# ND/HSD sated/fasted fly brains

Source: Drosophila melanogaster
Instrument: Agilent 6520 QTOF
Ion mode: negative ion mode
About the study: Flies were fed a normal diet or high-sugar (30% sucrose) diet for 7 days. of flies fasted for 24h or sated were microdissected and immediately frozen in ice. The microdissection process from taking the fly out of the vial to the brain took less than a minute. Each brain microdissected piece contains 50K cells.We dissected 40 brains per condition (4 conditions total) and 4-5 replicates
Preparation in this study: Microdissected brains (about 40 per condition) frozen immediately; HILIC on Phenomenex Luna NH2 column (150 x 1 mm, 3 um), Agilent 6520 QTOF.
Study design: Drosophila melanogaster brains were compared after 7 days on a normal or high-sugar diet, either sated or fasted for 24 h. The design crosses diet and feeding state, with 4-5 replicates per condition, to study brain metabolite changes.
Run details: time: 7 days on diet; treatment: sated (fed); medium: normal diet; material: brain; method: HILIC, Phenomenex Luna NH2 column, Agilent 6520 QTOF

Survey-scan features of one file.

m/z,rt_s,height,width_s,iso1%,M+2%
691.973,339,7.5e2,10,-,-
297.143,340,8.8e2,20,-,-
254.364,340,8.5e2,22,-,-
595.332,341,2.8e3,30,-,-
810.509,341,7.6e2,6,-,-
453.088,341,7.4e2,37,-,-
502.152,342,1.0e3,20,-,-
388.113,342,7.5e2,19,-,-
461.042,343,1.8e3,30,-,-
421.043,343,1.1e3,42,-,-
443.031,343,7.4e2,40,-,-
251.201,344,1.7e3,27,19,-
423.105,345,2.4e3,35,-,-
156.064,345,1.8e3,33,-,-
822.284,345,1.5e3,26,-,-
155.946,345,9.5e2,32,-,-
716.526,345,7.9e2,10,-,-
483.051,345,7.7e2,15,-,-
297.243,346,2.3e3,31,-,-
136.936,346,1.5e3,72,-,-
637.298,346,1.4e3,26,-,-
295.227,346,1.1e3,26,-,-
540.185,346,1.0e3,27,-,-
255.132,347,2.4e3,30,-,-
385.072,347,1.6e3,56,-,-
597.250,347,9.7e2,8,-,-
838.259,347,9.1e2,24,-,-
239.201,348,2.8e3,27,-,-
234.041,348,1.7e3,32,-,-
235.182,348,1.3e3,21,-,-
518.130,348,9.6e2,20,-,-
759.151,348,8.6e2,39,-,-
496.143,349,2.6e3,24,26,-
743.173,349,1.8e3,50,-,-
461.041,350,1.5e3,31,-,-
607.264,350,8.5e2,10,-,-
309.203,351,1.6e3,27,-,-
118.076,351,1.5e3,42,-,-
344.118,351,1.2e3,33,-,-
324.191,352,2.4e3,29,-,-
